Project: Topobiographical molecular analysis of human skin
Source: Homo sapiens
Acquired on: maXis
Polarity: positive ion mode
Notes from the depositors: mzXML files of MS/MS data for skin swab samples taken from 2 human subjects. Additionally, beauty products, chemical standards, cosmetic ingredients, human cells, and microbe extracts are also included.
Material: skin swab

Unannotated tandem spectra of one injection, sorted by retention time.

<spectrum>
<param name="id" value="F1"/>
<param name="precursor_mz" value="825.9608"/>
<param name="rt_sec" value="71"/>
<MZ>173.993 183.928 193.958 201.916 227.081 234.960 243.889 243.910 245.895 246.917 247.896 252.923 263.890 264.885 268.878 284.897 299.904 387.854 413.920 427.904 429.930 444.138 449.918 466.964 467.928 469.912 542.734 545.953 581.936 584.884 601.758 695.935 701.913 760.197 822.040 825.961</MZ>
<abundance>9 7 8 8 8 8 8 7 11 7 7 7 16 13 6 8 8 9 7 9 7 7 11 9 7 7 11 8 11 8 10 7 8 8 6 100</abundance>
</spectrum>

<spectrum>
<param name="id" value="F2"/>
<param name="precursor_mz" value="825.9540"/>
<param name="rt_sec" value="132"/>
<MZ>325.001 392.024 451.167 483.999 503.171 546.139 551.083 677.583 748.009 754.904 778.285 820.742 821.971 822.033 823.031 823.347</MZ>
<abundance>77 61 68 65 68 65 81 84 65 77 61 61 52 97 100 68</abundance>
</spectrum>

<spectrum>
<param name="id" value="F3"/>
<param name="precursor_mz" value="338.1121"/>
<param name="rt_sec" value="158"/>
<MZ>115.058 123.054 158.988 167.040 203.124 217.118 251.184 256.270 275.062 284.005 292.162 293.175 306.211 321.158 338.112</MZ>
<abundance>47 38 36 36 34 43 38 34 45 36 53 40 33 41 100</abundance>
</spectrum>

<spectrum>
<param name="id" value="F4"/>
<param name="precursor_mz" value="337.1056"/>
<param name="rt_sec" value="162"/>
<MZ>181.085 208.103 278.144 279.163 290.146 299.094 311.210 335.143 335.185 337.104</MZ>
<abundance>5 7 6 5 6 6 5 5 5 100</abundance>
</spectrum>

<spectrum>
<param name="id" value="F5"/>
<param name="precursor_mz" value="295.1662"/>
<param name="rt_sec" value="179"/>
<MZ>93.047 97.967 105.038 121.042 133.066 135.077 135.996 139.045 171.058 181.064 197.024 209.098 213.109 215.017 217.116 220.998 229.093 232.937 239.253 242.902 249.036 249.158 250.145 255.132 259.143 260.152 264.960 271.037 275.190 277.160 278.157 279.153 280.114 293.141 293.209 295.165</MZ>
<abundance>8 7 11 9 9 7 8 7 7 7 9 10 9 7 8 7 7 9 7 8 8 7 8 8 8 8 10 8 7 35 18 7 8 8 9 100</abundance>
</spectrum>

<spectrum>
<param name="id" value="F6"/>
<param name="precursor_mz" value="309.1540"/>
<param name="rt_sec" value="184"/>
<MZ>90.903 91.053 111.112 120.033 121.039 124.994 137.042 150.061 157.120 163.071 167.109 171.081 176.991 183.060 187.107 197.097 201.196 205.087 209.085 210.115 211.004 219.069 227.966 239.961 240.272 244.165 245.076 271.047 291.085 291.134 292.137 292.184 293.131 306.841 307.151 307.189</MZ>
<abundance>6 5 5 5 9 4 5 5 5 5 5 4 4 5 5 5 4 5 5 5 4 4 5 4 5 4 4 6 5 100 25 6 7 5 14 5</abundance>
</spectrum>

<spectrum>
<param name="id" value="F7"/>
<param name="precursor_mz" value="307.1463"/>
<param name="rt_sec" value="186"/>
<MZ>105.032 127.070 142.014 168.134 186.884 201.109 205.102 227.207 236.967 243.246 245.057 251.975 252.064 261.125 273.134 282.044 286.998 289.060 291.135 292.141 305.124</MZ>
<abundance>5 7 5 5 6 6 7 5 5 5 7 5 5 6 4 7 6 5 100 11 5</abundance>
</spectrum>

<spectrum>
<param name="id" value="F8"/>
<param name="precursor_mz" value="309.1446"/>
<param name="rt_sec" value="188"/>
<MZ>273.128 291.134 292.135 309.143</MZ>
<abundance>3 100 28 60</abundance>
</spectrum>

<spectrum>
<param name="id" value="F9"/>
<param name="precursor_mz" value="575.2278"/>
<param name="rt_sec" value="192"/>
<MZ>137.058 149.060 151.078 161.060 176.108 178.996 185.008 185.119 185.980 193.012 197.021 211.096 233.079 235.100 248.919 249.033 267.052 337.106 339.216 363.033 365.047 365.138 366.136 367.155 368.204 373.158 381.044 383.180 434.099 462.172 529.281 555.537</MZ>
<abundance>11 9 8 8 9 8 8 9 11 8 19 8 19 8 7 9 6 12 11 9 8 100 21 8 9 9 15 8 10 9 9 8</abundance>
</spectrum>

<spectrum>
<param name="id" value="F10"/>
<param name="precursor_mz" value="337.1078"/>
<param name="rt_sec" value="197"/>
<MZ>105.072 121.064 142.118 158.104 166.847 187.110 187.153 200.056 269.093 271.089 282.195 299.167 316.059 321.174 331.215 335.149 335.184 337.104</MZ>
<abundance>7 6 6 5 7 6 6 5 6 6 5 8 5 6 4 12 13 100</abundance>
</spectrum>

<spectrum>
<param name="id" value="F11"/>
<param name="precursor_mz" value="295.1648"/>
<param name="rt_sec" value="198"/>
<MZ>117.996 121.040 121.101 125.096 127.007 139.082 143.111 145.066 147.117 154.947 167.104 195.101 201.168 202.069 205.133 211.079 211.146 216.153 219.207 225.084 230.075 234.086 235.132 237.053 239.240 249.020 250.117 253.081 255.240 257.248 259.158 277.155 277.216 278.157 279.155 295.165</MZ>
<abundance>7 12 12 6 6 7 7 6 7 7 6 8 6 7 7 6 6 6 6 6 6 8 8 7 6 6 6 6 7 17 10 100 6 21 12 86</abundance>
</spectrum>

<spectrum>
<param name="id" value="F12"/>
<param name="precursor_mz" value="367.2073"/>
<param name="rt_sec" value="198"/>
<MZ>106.040 137.126 148.857 207.143 225.105 243.096 247.063 251.121 257.245 265.142 268.043 309.167 330.892 349.206 365.134 365.190 367.208</MZ>
<abundance>6 6 7 7 7 10 5 10 5 7 5 11 8 7 100 12 28</abundance>
</spectrum>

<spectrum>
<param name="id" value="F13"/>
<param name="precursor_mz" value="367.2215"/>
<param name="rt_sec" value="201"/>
<MZ>107.091 123.076 168.113 183.095 197.074 208.111 238.153 239.047 251.122 309.163 310.856 316.101 317.088 317.202 333.164 347.189 349.186 351.230 363.234 365.036 365.133 365.189</MZ>
<abundance>10 9 9 8 11 9 10 11 14 7 11 9 8 9 7 9 7 7 7 8 100 13</abundance>
</spectrum>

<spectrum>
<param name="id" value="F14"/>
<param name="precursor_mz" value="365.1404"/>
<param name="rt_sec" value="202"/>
<MZ>106.040 127.108 130.884 203.039 211.134 228.035 247.072 267.090 269.122 273.179 275.187 307.185 317.152 324.249 333.650 341.178 349.002 363.177 365.135</MZ>
<abundance>8 6 6 6 6 7 6 7 6 7 6 7 6 6 7 7 6 6 100</abundance>
</spectrum>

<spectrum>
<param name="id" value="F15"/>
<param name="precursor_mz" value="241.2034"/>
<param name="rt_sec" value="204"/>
<MZ>105.033 123.078 125.098 137.100 137.135 141.141 179.071 181.032 181.155 189.164 191.152 199.997 201.112 201.179 209.118 209.145 219.113 220.080 223.137 224.160 225.090 227.123 231.184 232.061 239.121 241.203</MZ>
<abundance>9 5 6 6 6 6 5 6 7 6 6 6 6 5 7 5 7 8 7 6 6 7 6 8 6 100</abundance>
</spectrum>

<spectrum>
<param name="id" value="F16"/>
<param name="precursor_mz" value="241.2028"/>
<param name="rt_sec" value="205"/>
<MZ>97.064 103.074 110.073 111.043 111.116 113.062 119.040 121.101 123.119 126.025 142.024 149.093 153.067 153.094 155.039 163.075 163.108 164.079 180.070 183.141 189.125 201.111 202.122 220.177 221.140 225.114 225.151 227.120 228.119 236.994 238.027 239.068 239.091 239.122 239.235 241.203</MZ>
<abundance>6 7 5 6 6 5 6 7 7 6 6 7 7 8 6 7 8 5 5 5 5 6 6 6 6 5 5 11 7 7 7 5 6 6 6 100</abundance>
</spectrum>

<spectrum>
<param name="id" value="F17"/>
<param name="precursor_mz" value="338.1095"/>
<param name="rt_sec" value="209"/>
<MZ>110.075 112.087 153.087 170.071 176.073 199.154 215.076 220.068 229.077 236.208 241.139 247.169 251.096 261.100 273.192 275.072 289.216 293.087 294.107 299.061 306.162 313.213 319.178 332.018 338.107</MZ>
<abundance>20 22 17 17 23 17 19 16 22 17 24 16 20 19 16 16 20 16 16 20 16 19 20 16 100</abundance>
</spectrum>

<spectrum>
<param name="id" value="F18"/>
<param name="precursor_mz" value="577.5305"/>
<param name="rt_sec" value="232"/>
<MZ>98.075 124.050 170.058 178.996 197.013 211.067 244.152 261.105 262.108 268.072 275.101 279.066 303.139 305.153 323.157 336.179 337.105 338.107 339.102 355.229 359.254 365.184 366.144 366.945 371.170 384.185 400.227 420.250 448.295 478.163 506.216 511.865 539.619 540.372 563.551 569.861</MZ>
<abundance>11 8 10 10 11 8 8 53 8 8 11 9 9 8 8 9 100 50 11 9 9 10 9 9 8 9 9 9 10 10 9 9 10 9 11 8</abundance>
</spectrum>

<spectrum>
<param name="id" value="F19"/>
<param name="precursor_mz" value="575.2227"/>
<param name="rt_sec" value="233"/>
<MZ>130.048 141.091 151.115 155.088 160.911 167.068 178.996 179.081 197.007 199.069 210.049 215.014 235.002 261.111 262.117 263.124 276.204 301.182 309.129 314.043 322.068 337.102 338.108 340.070 341.200 351.189 358.109 385.113 389.189 418.247 428.063 457.205 499.146 558.371 561.340 572.247</MZ>
<abundance>6 6 6 8 6 7 8 6 7 7 7 6 8 45 11 6 7 6 8 6 8 100 20 10 6 7 6 7 7 6 9 7 7 6 6 6</abundance>
</spectrum>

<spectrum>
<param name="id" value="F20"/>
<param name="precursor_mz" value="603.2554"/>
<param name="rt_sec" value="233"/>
<MZ>93.068 176.005 181.034 188.071 188.117 223.060 226.171 237.135 261.112 262.117 281.096 285.064 288.837 316.954 340.073 343.934 359.118 362.237 363.172 365.133 366.140 367.138 407.732 409.079 421.216 441.016 447.012 484.690 493.197 514.116 559.269 561.416 583.273 601.271</MZ>
<abundance>7 7 5 7 6 6 7 6 10 8 5 6 5 6 6 7 6 6 6 100 38 4 5 4 6 7 6 6 7 5 5 3 6 5</abundance>
</spectrum>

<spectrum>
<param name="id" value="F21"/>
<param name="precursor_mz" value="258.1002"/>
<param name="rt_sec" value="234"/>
<MZ>101.918 105.034 106.036 106.055 117.090 163.075 164.078 164.812 179.000 186.162 198.052 220.221 229.075 239.059 239.127 240.132 241.135 258.100</MZ>
<abundance>3 34 6 3 4 100 26 4 6 3 3 3 4 3 32 14 3 32</abundance>
</spectrum>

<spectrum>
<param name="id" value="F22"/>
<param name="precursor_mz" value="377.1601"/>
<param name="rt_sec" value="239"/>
<MZ>105.034 112.992 136.057 141.108 144.960 145.102 160.990 172.128 179.005 189.073 191.008 191.049 197.085 199.086 215.016 215.770 238.033 249.098 253.993 258.100 258.961 259.106 260.112 262.986 277.076 278.071 279.120 295.087 295.201 301.120 309.140 313.095 357.244 359.085 359.198 375.215</MZ>
<abundance>11 5 4 3 4 4 8 5 5 4 3 4 4 5 4 6 4 8 4 100 4 9 4 4 7 4 4 18 4 4 4 4 4 5 4 4</abundance>
</spectrum>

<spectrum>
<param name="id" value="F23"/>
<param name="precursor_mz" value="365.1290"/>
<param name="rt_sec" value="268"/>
<MZ>99.038 99.076 105.070 147.118 175.028 193.050 195.089 196.096 197.113 227.131 233.068 240.127 243.097 259.133 260.788 267.123 269.889 273.149 276.118 280.197 281.867 285.071 285.182 291.173 320.913 331.218 336.708 347.150 348.250 354.165 362.166 363.187 363.213 363.250 363.303</MZ>
<abundance>67 61 75 67 58 69 56 69 64 64 97 58 53 53 56 61 56 61 69 61 67 75 56 53 58 64 69 61 100 58 53 44 67 58 47</abundance>
</spectrum>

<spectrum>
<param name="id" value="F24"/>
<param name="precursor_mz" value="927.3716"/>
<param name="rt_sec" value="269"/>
<MZ>107.087 127.040 130.095 135.029 153.126 157.050 166.026 175.033 175.997 186.129 211.140 219.113 225.152 247.935 317.170 320.927 321.932 322.147 341.928 344.942 365.131 370.986 391.244 476.079 541.802 565.964 590.876 596.860 678.986 679.979 687.181 756.018 813.653 849.065 923.007 924.012</MZ>
<abundance>8 11 8 15 10 7 7 7 7 7 8 7 7 10 8 9 8 7 7 7 7 7 7 7 9 7 7 7 15 11 9 7 7 8 100 39</abundance>
</spectrum>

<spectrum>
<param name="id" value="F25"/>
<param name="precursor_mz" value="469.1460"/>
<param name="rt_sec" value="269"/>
<MZ>101.057 106.069 112.852 115.036 115.077 136.122 142.076 154.888 154.999 159.075 179.041 183.079 189.111 190.097 209.154 249.149 258.877 261.105 267.188 300.069 305.174 306.155 323.168 339.121 341.189 346.665 346.935 382.869 401.242 433.254 435.007 451.154 454.789 467.275 467.304 469.146</MZ>
<abundance>7 7 8 7 8 7 7 7 8 8 8 7 7 7 7 8 8 15 7 7 8 8 9 8 8 9 8 8 7 8 8 8 8 10 9 100</abundance>
</spectrum>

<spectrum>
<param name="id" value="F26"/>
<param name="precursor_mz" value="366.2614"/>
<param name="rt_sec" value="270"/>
<MZ>105.069 107.091 125.056 130.055 135.117 149.134 163.032 176.069 183.122 221.187 223.116 228.134 232.049 243.100 262.221 268.910 271.076 273.182 279.229 283.097 315.970 335.159 339.297 346.402 348.247 349.262 354.079 363.258 364.178 364.208 366.262</MZ>
<abundance>25 21 21 19 20 22 23 23 19 21 29 28 25 21 37 22 20 19 23 19 23 22 20 19 44 22 28 14 25 21 100</abundance>
</spectrum>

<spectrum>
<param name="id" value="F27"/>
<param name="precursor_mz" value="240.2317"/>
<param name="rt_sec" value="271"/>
<MZ>105.034 106.036 149.061 153.020 159.879 163.075 164.075 165.177 177.168 177.958 179.103 183.172 194.936 218.017 240.232</MZ>
<abundance>12 4 5 4 4 14 5 4 5 4 5 7 4 4 100</abundance>
</spectrum>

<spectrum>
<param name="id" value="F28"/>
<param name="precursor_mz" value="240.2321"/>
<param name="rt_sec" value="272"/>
<MZ>103.972 105.032 107.034 107.089 133.088 145.018 155.083 160.083 161.134 163.075 164.079 193.830 208.054 209.059 227.018 227.096 240.232</MZ>
<abundance>2 11 2 2 2 2 2 2 2 13 2 2 2 2 2 2 100</abundance>
</spectrum>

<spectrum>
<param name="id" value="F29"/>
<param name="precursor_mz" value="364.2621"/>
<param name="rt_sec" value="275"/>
<MZ>101.057 108.057 110.075 126.054 163.075 169.087 199.946 227.126 246.123 262.212 278.171 287.035 290.828 305.074 307.901 311.084 340.078 346.192 348.189 348.250</MZ>
<abundance>79 79 79 96 96 83 79 96 100 58 88 79 83 88 88 92 92 79 79 88</abundance>
</spectrum>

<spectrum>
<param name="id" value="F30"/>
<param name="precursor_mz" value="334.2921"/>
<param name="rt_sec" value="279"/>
<MZ>105.033 106.038 106.053 113.097 120.908 121.033 130.059 137.058 142.054 149.061 150.063 162.049 179.073 183.106 203.062 216.168 234.147 235.161 274.185 280.227 290.156 291.205 301.286 311.034 316.277 317.311 332.199 332.315 332.359</MZ>
<abundance>33 27 37 27 24 24 29 24 25 100 51 24 30 29 24 28 34 32 27 28 24 24 28 27 65 38 18 41 33</abundance>
</spectrum>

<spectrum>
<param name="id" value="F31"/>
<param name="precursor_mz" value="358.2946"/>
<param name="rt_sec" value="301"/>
<MZ>103.042 105.035 111.045 111.074 115.088 132.101 145.061 163.075 171.102 191.184 197.203 215.032 215.067 221.181 222.131 266.103 269.008 277.134 282.208 285.179 292.223 299.223 300.232 309.123 323.176 325.202 327.724 338.184 339.674 340.072 340.290 351.178 356.209 356.242 356.278 358.296</MZ>
<abundance>10 21 8 8 9 8 8 76 8 9 7 8 8 8 9 9 8 8 7 8 8 24 10 12 8 8 7 8 8 7 10 9 11 7 13 100</abundance>
</spectrum>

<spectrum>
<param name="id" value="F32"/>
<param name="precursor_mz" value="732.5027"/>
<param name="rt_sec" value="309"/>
<MZ>109.101 282.277 300.286 316.323 317.323 318.301 319.304 393.305 437.195 438.205 730.471</MZ>
<abundance>5 7 4 11 3 100 35 4 11 3 3</abundance>
</spectrum>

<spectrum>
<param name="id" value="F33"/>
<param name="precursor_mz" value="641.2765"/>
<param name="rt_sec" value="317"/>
<MZ>95.085 106.067 117.076 121.063 131.082 143.085 145.098 155.058 207.111 207.180 229.105 236.123 245.141 259.169 260.170 261.179 264.267 269.109 272.154 282.281 291.207 301.106 314.886 341.167 346.143 365.150 372.087 405.239 461.202 487.123 525.386 583.355 592.937 619.361 638.321 641.277</MZ>
<abundance>8 11 8 9 14 9 9 8 8 7 7 7 8 8 8 8 8 8 7 7 9 7 7 7 8 9 8 10 8 7 7 10 10 8 9 100</abundance>
</spectrum>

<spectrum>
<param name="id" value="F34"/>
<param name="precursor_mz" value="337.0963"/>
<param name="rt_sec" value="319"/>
<MZ>103.052 115.051 196.868 205.039 209.151 215.035 225.108 317.312 319.099 326.142 327.127 329.177 329.974 335.218</MZ>
<abundance>25 30 30 32 26 25 28 26 25 28 29 26 28 100</abundance>
</spectrum>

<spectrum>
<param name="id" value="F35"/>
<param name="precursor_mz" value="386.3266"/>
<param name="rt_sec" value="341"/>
<MZ>107.085 123.080 144.107 155.110 157.090 167.173 196.101 223.099 250.847 262.986 270.079 297.049 303.184 314.999 327.170 327.250 341.134 342.667 343.135 343.975 370.301 384.279 386.325</MZ>
<abundance>4 5 11 5 5 5 5 4 4 4 5 4 4 5 5 19 5 5 5 5 5 8 100</abundance>
</spectrum>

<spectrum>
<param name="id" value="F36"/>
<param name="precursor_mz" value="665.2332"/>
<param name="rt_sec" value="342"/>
<MZ>127.993 133.100 137.077 212.918 229.226 247.144 275.148 288.158 293.128 309.168 325.202 336.161 337.103 338.108 339.107 341.160 343.964 351.120 352.124 353.129 360.201 365.101 365.139 373.204 414.154 414.692 453.078 459.232 465.337 496.245 539.232 560.352 637.937 663.403</MZ>
<abundance>10 7 7 8 7 7 7 7 9 7 7 8 45 11 8 8 8 100 23 20 7 7 7 8 8 11 10 8 7 7 8 7 8 8</abundance>
</spectrum>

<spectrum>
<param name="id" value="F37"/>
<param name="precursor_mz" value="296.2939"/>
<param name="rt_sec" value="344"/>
<MZ>95.041 109.063 113.977 137.092 150.024 161.093 165.128 180.145 195.064 217.163 223.170 225.042 234.220 237.107 249.177 249.227 251.201 257.244 278.904 279.233 288.185 290.166 296.294</MZ>
<abundance>4 6 5 5 4 5 6 5 5 5 5 4 6 6 6 6 3 13 5 5 5 5 100</abundance>
</spectrum>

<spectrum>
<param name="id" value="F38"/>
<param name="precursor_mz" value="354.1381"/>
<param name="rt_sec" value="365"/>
<MZ>105.033 106.035 163.077 164.090 177.094 200.050 263.092 292.858 293.121 294.118 319.049 334.284 334.322 335.167 352.162 354.139</MZ>
<abundance>17 6 22 7 7 6 8 6 17 8 6 5 6 7 7 100</abundance>
</spectrum>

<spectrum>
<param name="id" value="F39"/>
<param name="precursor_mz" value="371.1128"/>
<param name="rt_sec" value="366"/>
<MZ>105.034 106.038 109.028 118.966 163.075 164.079 168.996 181.021 191.018 207.028 209.033 238.024 239.002 248.083 250.006 253.021 255.011 266.022 269.008 281.056 283.263 293.025 297.034 309.095 310.086 312.094 355.285 359.039 368.148 369.108 369.149 371.115</MZ>
<abundance>100 18 6 6 85 13 7 9 9 6 5 6 5 7 6 6 7 6 6 6 6 8 5 15 10 7 6 6 9 15 7 60</abundance>
</spectrum>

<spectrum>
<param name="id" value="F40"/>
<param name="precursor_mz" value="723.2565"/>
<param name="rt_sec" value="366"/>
<MZ>105.039 131.987 163.074 305.056 360.993 365.135 369.196 379.151 381.109 382.111 382.246 383.108 383.713 384.100 390.721 426.370 427.089 454.234 524.334 553.752 579.294 604.211 714.383</MZ>
<abundance>3 3 3 4 3 4 3 5 100 23 3 16 4 6 3 3 3 5 5 3 3 4 3</abundance>
</spectrum>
